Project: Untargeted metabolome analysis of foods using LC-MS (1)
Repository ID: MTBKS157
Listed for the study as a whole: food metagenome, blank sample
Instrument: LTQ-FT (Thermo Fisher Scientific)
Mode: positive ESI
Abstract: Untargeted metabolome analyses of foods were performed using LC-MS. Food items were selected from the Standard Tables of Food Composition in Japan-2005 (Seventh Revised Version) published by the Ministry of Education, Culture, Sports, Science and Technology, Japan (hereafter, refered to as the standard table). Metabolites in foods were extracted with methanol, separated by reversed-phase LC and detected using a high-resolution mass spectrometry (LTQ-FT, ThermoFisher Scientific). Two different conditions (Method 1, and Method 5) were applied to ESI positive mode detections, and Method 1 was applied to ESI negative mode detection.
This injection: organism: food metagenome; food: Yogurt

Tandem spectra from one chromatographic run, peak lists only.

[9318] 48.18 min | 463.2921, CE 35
strong (>30%): 245.2403 332.0627
medium (5-30%): 219.1002 287.1211 417.1548 445.2243

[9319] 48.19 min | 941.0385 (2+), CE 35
strong (>30%): 826.2624 882.8224 1151.7531
medium (5-30%): 730.4657 731.3231 1094.7106 1152.8682 1440.8160 1441.8726 1460.9686

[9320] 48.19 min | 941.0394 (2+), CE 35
strong (>30%): 730.7164 826.0364 882.7243 1151.8379 1440.8082
medium (5-30%): 898.6544 1094.7410 1139.6326 1264.8237 1460.9144

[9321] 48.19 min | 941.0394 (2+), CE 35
strong (>30%): 826.2868 882.8215 883.6193 1151.7617
medium (5-30%): 730.4943 731.3954 1152.8027 1440.8247 1441.8148 1460.9955

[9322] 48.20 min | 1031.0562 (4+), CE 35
strong (>30%): 1921.8251 1975.4554 1985.9149
medium (5-30%): 1094.5703 1918.6912 1926.8889 1956.6833 1970.4089 1991.4371 1994.0725

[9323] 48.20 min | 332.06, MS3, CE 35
strong (>30%): 219.0039 287.1926

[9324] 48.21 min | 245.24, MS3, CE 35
strong (>30%): 85.9933 132.0438 199.0376 227.0504
weak (<5%): 170.9056

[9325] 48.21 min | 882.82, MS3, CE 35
strong (>30%): 730.5516 731.9764 732.5828 736.0356 747.8554 817.9039 824.4398 826.2333 860.2847 868.9608

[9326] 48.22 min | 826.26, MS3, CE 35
strong (>30%): 675.2962 676.1592 761.5983 812.3914
medium (5-30%): 616.8835 697.4230 727.8795 747.5073 769.5195 803.8264

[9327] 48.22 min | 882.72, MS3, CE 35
strong (>30%): 615.8891 672.4304 731.7161 784.6249 788.8975 818.2786 826.1119 860.7787 864.7085 868.4739

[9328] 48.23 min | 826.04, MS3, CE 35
strong (>30%): 675.5719 704.1120 728.0415 749.0905 776.6422 803.9482 811.9355 817.2681
medium (5-30%): 529.5997 719.7542

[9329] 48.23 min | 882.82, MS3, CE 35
strong (>30%): 719.4741 732.0145 744.4936 756.4996 784.4555 818.4188 825.8985 868.7562
medium (5-30%): 826.5758 859.8317

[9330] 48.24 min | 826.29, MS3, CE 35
strong (>30%): 502.3328 631.4272 675.8258 720.8591 727.8958 761.3975 762.4420 812.1049 817.0422
medium (5-30%): 748.9000

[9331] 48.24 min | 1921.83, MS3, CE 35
strong (>30%): 1917.7600 1920.2307
medium (5-30%): 1717.5522 1832.8928 1835.8806 1838.9507 1878.4248 1880.1790 1886.7366 1903.9104

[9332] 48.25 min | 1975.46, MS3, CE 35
strong (>30%): 1906.7278 1933.3174 1954.4265 1960.0435
medium (5-30%): 1909.2043 1925.0642 1938.9417 1955.2014 1970.8850 1975.4763

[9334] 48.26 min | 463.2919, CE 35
strong (>30%): 245.1893 332.0711
medium (5-30%): 218.9903 287.1138 445.2293

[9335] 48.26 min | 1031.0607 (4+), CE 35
strong (>30%): 1094.6470 1980.3224 1996.6141
medium (5-30%): 840.5691 870.5890 976.4656 1931.6101 1942.2362 1983.1677 1994.7657

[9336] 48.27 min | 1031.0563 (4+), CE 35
strong (>30%): 1094.8473
medium (5-30%): 840.5354 870.7946 943.9452 976.8092 1002.2791 1045.9653 1941.5404 1980.0314 1990.6962

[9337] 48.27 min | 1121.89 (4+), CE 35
strong (>30%): 1808.2650 1936.0956 1943.6415 1949.3347 1951.6942 1988.8348 1991.6537 1997.1903 1999.7164
medium (5-30%): 1975.4202

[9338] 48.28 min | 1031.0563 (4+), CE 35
strong (>30%): 1094.7075 1986.4874 1990.7924
medium (5-30%): 1897.0265 1923.1488 1926.1217 1933.0023 1943.5378 1988.9049 1998.9032

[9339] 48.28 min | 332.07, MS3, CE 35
strong (>30%): 218.9484 287.1021

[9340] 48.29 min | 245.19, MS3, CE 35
strong (>30%): 86.0238 199.1481 227.1819
medium (5-30%): 132.0401

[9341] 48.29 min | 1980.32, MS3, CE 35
strong (>30%): 1903.4480 1920.2041 1922.4719 1962.4019 1964.2207
medium (5-30%): 1887.3225 1933.2937 1936.1355 1952.2144 1970.6003

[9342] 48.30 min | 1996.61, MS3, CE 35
strong (>30%): 1856.3328 1873.1299 1927.8811 1938.1321 1945.8438 1963.2642 1966.7153 1971.4431 1973.9092
medium (5-30%): 1989.6477

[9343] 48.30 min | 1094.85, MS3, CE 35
strong (>30%): 848.0520 911.4955 965.1873 980.8394 996.1021 1018.8097 1019.6121 1039.8567 1045.8467 1062.4554

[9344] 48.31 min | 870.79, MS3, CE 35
strong (>30%): 706.6891 800.5124
medium (5-30%): 293.5876 456.2634 556.1419 563.9476 593.5521 763.6021
weak (<5%): 347.2016

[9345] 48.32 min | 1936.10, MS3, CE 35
strong (>30%): 1870.2722 1875.6414 1881.7749 1882.7769 1925.9739
medium (5-30%): 1837.0957 1881.1101 1893.5291 1921.1697 1928.7544

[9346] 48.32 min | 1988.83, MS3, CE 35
strong (>30%): 1970.0657 1984.9175
medium (5-30%): 1844.4431 1941.7495 1952.8406 1963.3240 1968.2786 1975.9119 1977.1531

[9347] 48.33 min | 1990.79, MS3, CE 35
strong (>30%): 1880.2322 1934.5867 1969.7678 1974.3613 1983.5461
medium (5-30%): 1833.7295 1901.2759 1953.8103 1980.3643 1982.4065

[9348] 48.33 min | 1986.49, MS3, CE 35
strong (>30%): 1948.1428 1969.7346 1986.5115
medium (5-30%): 1890.4478 1943.0000 1951.7158 1954.4614 1960.7297 1963.4805 1984.8855
